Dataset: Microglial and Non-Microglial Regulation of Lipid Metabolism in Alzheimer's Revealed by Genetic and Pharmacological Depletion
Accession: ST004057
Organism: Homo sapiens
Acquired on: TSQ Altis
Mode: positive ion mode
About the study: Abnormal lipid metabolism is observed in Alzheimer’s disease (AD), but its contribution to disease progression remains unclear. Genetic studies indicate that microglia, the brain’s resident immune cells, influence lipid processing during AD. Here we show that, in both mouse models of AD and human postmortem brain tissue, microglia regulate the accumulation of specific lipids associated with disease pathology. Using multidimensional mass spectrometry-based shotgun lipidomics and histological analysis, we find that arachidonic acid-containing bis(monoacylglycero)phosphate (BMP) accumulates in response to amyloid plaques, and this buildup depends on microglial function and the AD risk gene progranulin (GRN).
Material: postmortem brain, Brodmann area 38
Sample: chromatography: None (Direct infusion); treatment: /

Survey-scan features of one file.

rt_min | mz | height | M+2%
6.17 | 625.1 | 3.5e5 | -
6.17 | 733.8 | 3.5e5 | -
6.19 | 708.5 | 5.6e5 | -
6.19 | 661.4 | 3.4e5 | -
6.19 | 611.4 | 2.9e5 | -
6.20 | 715.4 | 4.0e5 | -
6.20 | 732.9 | 3.6e5 | -
6.20 | 883.5 | 2.9e5 | -
6.20 | 687.0 | 2.8e5 | -
6.21 | 804.8 | 4.9e5 | -
6.21 | 751.4 | 4.3e5 | -
6.21 | 649.7 | 3.9e5 | -
6.21 | 659.1 | 3.1e5 | -
6.21 | 861.8 | 2.8e5 | -
6.23 | 675.4 | 3.9e5 | -
6.23 | 617.7 | 3.2e5 | -
6.23 | 654.2 | 3.1e5 | -
6.23 | 967.9 | 2.8e5 | -
6.23 | 955.8 | 2.8e5 | -
6.24 | 637.1 | 3.7e5 | -
6.24 | 901.7 | 3.4e5 | -
6.24 | 904.8 | 3.0e5 | -
6.25 | 806.3 | 4.5e5 | -
6.25 | 622.9 | 3.3e5 | -
6.25 | 629.0 | 3.0e5 | -
6.25 | 642.3 | 3.0e5 | -
6.25 | 940.9 | 2.7e5 | -
6.27 | 607.1 | 3.6e5 | -
6.27 | 656.2 | 3.3e5 | -
6.28 | 720.5 | 5.2e5 | -
6.28 | 646.8 | 3.3e5 | -
6.29 | 650.0 | 3.8e5 | -
6.29 | 686.0 | 3.6e5 | -
6.29 | 860.2 | 3.3e5 | -
6.29 | 968.6 | 3.0e5 | -
6.29 | 949.2 | 2.7e5 | -
6.29 | 722.1 | 2.7e5 | -
6.31 | 620.8 | 5.0e5 | -
6.31 | 845.7 | 3.8e5 | -
6.31 | 826.0 | 3.1e5 | -
6.32 | 865.5 | 5.0e5 | -
6.32 | 630.6 | 4.0e5 | -
6.32 | 611.1 | 3.4e5 | -
6.32 | 747.8 | 3.3e5 | -
6.32 | 979.7 | 3.0e5 | -
6.33 | 621.3 | 4.6e5 | -
6.33 | 708.2 | 3.1e5 | -
6.33 | 919.9 | 2.7e5 | -
6.35 | 647.3 | 3.8e5 | -
6.35 | 638.9 | 3.7e5 | -
6.35 | 900.2 | 3.4e5 | -
6.35 | 888.2 | 3.1e5 | -
6.35 | 665.6 | 2.7e5 | -
6.36 | 881.6 | 4.0e5 | -
6.36 | 656.4 | 3.9e5 | -
6.36 | 732.1 | 3.4e5 | -
6.36 | 749.1 | 3.4e5 | -
6.36 | 678.6 | 3.4e5 | -
6.36 | 869.1 | 2.8e5 | -
6.37 | 690.7 | 4.3e5 | -
6.37 | 749.6 | 4.0e5 | -
6.37 | 710.1 | 3.9e5 | -
6.37 | 719.6 | 3.8e5 | -
6.37 | 690.0 | 3.1e5 | -
6.37 | 663.5 | 3.1e5 | -
6.37 | 620.4 | 3.1e5 | -
6.37 | 884.5 | 3.0e5 | -
6.37 | 941.6 | 2.8e5 | -
6.39 | 643.6 | 5.4e5 | -
6.39 | 662.3 | 3.6e5 | -
6.39 | 993.3 | 3.1e5 | -
6.40 | 751.7 | 4.8e5 | -
6.40 | 659.9 | 3.9e5 | -
6.40 | 944.7 | 3.4e5 | -
6.40 | 807.3 | 3.2e5 | -
6.40 | 912.7 | 3.1e5 | -
6.40 | 927.8 | 3.1e5 | -
6.40 | 628.4 | 2.7e5 | -
6.41 | 623.2 | 5.0e5 | -
6.41 | 748.7 | 3.9e5 | -
6.41 | 621.8 | 3.6e5 | -
6.41 | 909.5 | 3.3e5 | -
6.43 | 699.7 | 5.8e5 | -
6.43 | 674.6 | 5.7e5 | -
6.43 | 846.2 | 5.5e5 | -
6.43 | 897.6 | 3.5e5 | -
6.43 | 851.9 | 3.4e5 | -
6.43 | 959.8 | 3.3e5 | -
6.43 | 863.2 | 3.2e5 | -
6.43 | 717.2 | 3.0e5 | -
6.43 | 932.4 | 2.7e5 | -
6.43 | 856.0 | 2.7e5 | -
6.44 | 904.5 | 4.9e5 | -
6.44 | 654.8 | 4.6e5 | -
6.44 | 836.2 | 3.4e5 | -
6.44 | 639.6 | 3.4e5 | -
6.44 | 685.3 | 3.3e5 | -
6.44 | 661.9 | 3.3e5 | -
6.44 | 874.7 | 3.0e5 | -
6.44 | 826.9 | 2.9e5 | -
6.45 | 710.6 | 5.9e5 | -
6.45 | 674.2 | 5.3e5 | -
6.45 | 730.2 | 4.4e5 | -
6.45 | 745.0 | 3.7e5 | -
6.45 | 633.8 | 3.6e5 | -
6.45 | 967.6 | 2.9e5 | -
6.45 | 729.1 | 2.9e5 | -
6.45 | 919.7 | 2.7e5 | -
6.47 | 728.6 | 4.0e5 | -
6.47 | 617.1 | 3.4e5 | -
6.47 | 614.2 | 3.3e5 | -
6.47 | 718.1 | 3.3e5 | -
6.47 | 662.8 | 2.9e5 | -
6.48 | 913.6 | 4.6e5 | -
6.48 | 773.7 | 4.5e5 | -
6.48 | 672.8 | 3.9e5 | -
6.48 | 648.2 | 3.0e5 | -
6.48 | 721.1 | 3.0e5 | -
6.48 | 940.6 | 3.0e5 | -
6.48 | 971.2 | 2.9e5 | -
6.48 | 608.6 | 2.8e5 | -
6.48 | 936.4 | 2.7e5 | -
6.49 | 724.5 | 8.0e5 | -
6.49 | 645.4 | 5.4e5 | -
6.49 | 664.8 | 4.8e5 | -
6.49 | 810.0 | 3.9e5 | -
6.49 | 649.2 | 3.1e5 | -
6.49 | 690.4 | 2.9e5 | -
6.49 | 604.9 | 2.9e5 | -
6.49 | 641.4 | 2.9e5 | -
6.51 | 677.9 | 3.8e5 | -
6.51 | 603.1 | 3.5e5 | -
6.51 | 657.4 | 3.3e5 | -
6.51 | 687.2 | 3.3e5 | -
6.51 | 636.6 | 3.2e5 | -
6.51 | 634.9 | 3.1e5 | -
6.51 | 684.9 | 3.0e5 | -
6.51 | 857.2 | 2.8e5 | -
6.51 | 885.1 | 2.8e5 | -
6.51 | 998.5 | 2.7e5 | -
6.51 | 876.9 | 2.7e5 | -
6.52 | 675.0 | 4.5e5 | -
6.52 | 775.3 | 4.3e5 | -
6.52 | 699.3 | 4.2e5 | -
6.52 | 641.8 | 3.6e5 | -
6.52 | 622.7 | 3.5e5 | -
6.52 | 663.3 | 3.5e5 | -
6.52 | 665.5 | 3.3e5 | -
6.52 | 664.0 | 3.3e5 | -
6.52 | 727.7 | 3.0e5 | -
6.53 | 746.3 | 4.4e5 | -
6.53 | 732.6 | 4.0e5 | -
6.53 | 688.8 | 3.9e5 | -
6.53 | 646.9 | 3.6e5 | -
6.53 | 666.7 | 3.6e5 | -
6.53 | 623.2 | 3.2e5 | -
6.53 | 910.9 | 3.0e5 | -
6.55 | 652.4 | 4.6e5 | -
6.55 | 749.5 | 4.0e5 | -
6.55 | 687.7 | 3.5e5 | -
6.55 | 828.8 | 3.2e5 | -
6.55 | 898.9 | 2.9e5 | -
6.55 | 935.4 | 2.7e5 | -
6.55 | 891.1 | 2.7e5 | -
6.56 | 698.4 | 3.4e5 | -
6.56 | 864.8 | 3.0e5 | -
6.56 | 707.6 | 2.9e5 | -
6.57 | 631.8 | 4.6e5 | -
6.57 | 627.0 | 3.4e5 | -
6.57 | 867.3 | 3.0e5 | -
6.57 | 916.6 | 2.9e5 | -
6.57 | 927.5 | 2.9e5 | -
6.59 | 675.6 | 3.8e5 | -
6.59 | 992.3 | 3.7e5 | -
6.59 | 643.9 | 3.1e5 | -
6.60 | 708.9 | 5.8e5 | -
6.60 | 706.4 | 3.8e5 | -
6.60 | 971.6 | 3.1e5 | -
6.61 | 844.7 | 5.0e5 | -
6.61 | 748.4 | 4.3e5 | -
6.61 | 670.9 | 3.1e5 | -
6.61 | 915.4 | 2.9e5 | -
6.63 | 704.6 | 7.0e5 | -
6.63 | 710.2 | 5.5e5 | -
6.63 | 914.1 | 4.0e5 | -
6.63 | 878.0 | 3.0e5 | -
6.63 | 924.9 | 3.0e5 | -
6.64 | 808.7 | 5.3e5 | -
6.64 | 772.7 | 4.1e5 | -
6.64 | 699.0 | 3.7e5 | -
6.64 | 627.5 | 3.4e5 | -
6.64 | 629.1 | 3.2e5 | -
6.64 | 962.0 | 3.2e5 | -
6.64 | 603.9 | 3.0e5 | -
6.64 | 910.4 | 2.9e5 | -
6.64 | 664.3 | 2.8e5 | -
6.65 | 774.3 | 6.9e5 | -
6.65 | 822.7 | 4.9e5 | -
6.65 | 644.4 | 3.4e5 | -
6.65 | 951.5 | 2.7e5 | -
6.67 | 626.1 | 4.9e5 | -
6.67 | 807.8 | 4.5e5 | -
6.67 | 647.2 | 3.8e5 | -
6.67 | 714.0 | 3.8e5 | -
6.67 | 650.1 | 3.5e5 | -
6.67 | 613.4 | 3.4e5 | -
6.68 | 612.6 | 3.3e5 | -
6.68 | 618.4 | 2.8e5 | -
6.69 | 642.9 | 6.0e5 | -
6.69 | 641.9 | 4.3e5 | -
6.69 | 607.7 | 3.7e5 | -
6.69 | 622.4 | 3.4e5 | -
6.69 | 605.5 | 3.4e5 | -
6.69 | 852.3 | 3.3e5 | -
6.71 | 684.9 | 4.0e5 | -
6.71 | 700.9 | 3.6e5 | -
6.72 | 652.6 | 3.6e5 | -
6.72 | 900.8 | 3.1e5 | -
6.72 | 619.0 | 3.0e5 | -
6.72 | 968.3 | 3.0e5 | -
6.72 | 632.2 | 3.0e5 | -
6.72 | 616.1 | 3.0e5 | -
6.72 | 610.4 | 2.8e5 | -
6.73 | 736.3 | 4.9e5 | -
6.73 | 754.9 | 4.7e5 | -
6.73 | 824.3 | 4.5e5 | -
6.73 | 676.0 | 3.9e5 | -
6.73 | 685.7 | 3.1e5 | -
6.73 | 902.1 | 2.8e5 | -
6.75 | 797.7 | 5.0e5 | -
6.75 | 806.9 | 5.0e5 | -
6.75 | 660.1 | 3.7e5 | -
6.75 | 704.3 | 3.3e5 | -
6.75 | 614.9 | 3.3e5 | -
6.75 | 648.6 | 3.2e5 | -
6.75 | 628.0 | 2.8e5 | -
6.76 | 778.4 | 6.7e5 | -
6.76 | 710.9 | 4.5e5 | -
6.76 | 705.1 | 4.0e5 | -
6.76 | 707.1 | 3.1e5 | -
6.76 | 706.1 | 2.9e5 | -
6.76 | 668.2 | 2.8e5 | -
6.77 | 758.8 | 5.2e5 | -
6.77 | 903.1 | 2.8e5 | -
6.79 | 724.2 | 7.9e5 | -
6.79 | 961.8 | 3.9e5 | -
6.79 | 691.7 | 3.8e5 | -
6.79 | 731.6 | 3.2e5 | -
6.79 | 657.2 | 3.0e5 | -
6.79 | 966.3 | 2.7e5 | -
6.80 | 664.6 | 5.3e5 | -
6.80 | 688.9 | 3.7e5 | -
6.80 | 606.7 | 3.3e5 | -
6.80 | 959.8 | 3.1e5 | -
6.81 | 726.9 | 4.3e5 | -
6.81 | 864.2 | 3.0e5 | -
6.81 | 909.7 | 2.9e5 | -
6.81 | 677.2 | 2.9e5 | -
6.81 | 869.2 | 2.7e5 | -
6.83 | 839.8 | 4.0e5 | -
6.84 | 762.8 | 5.2e5 | -
6.84 | 756.1 | 4.5e5 | -
6.84 | 717.3 | 3.6e5 | -
6.84 | 728.3 | 3.2e5 | -
6.84 | 888.7 | 3.0e5 | -
6.84 | 671.0 | 3.0e5 | -
6.85 | 758.1 | 4.7e5 | -
6.87 | 697.5 | 6.0e5 | -
6.87 | 698.2 | 5.2e5 | -
6.87 | 722.7 | 5.2e5 | -
6.87 | 755.3 | 4.2e5 | -
6.87 | 666.9 | 3.5e5 | -
6.87 | 626.0 | 3.2e5 | -
6.87 | 607.9 | 2.8e5 | -
6.91 | 733.0 | 4.7e5 | -
6.91 | 625.0 | 4.6e5 | -
6.91 | 622.0 | 2.8e5 | -
6.92 | 624.0 | 3.1e5 | -
6.92 | 915.3 | 3.0e5 | -
6.95 | 913.3 | 3.0e5 | -
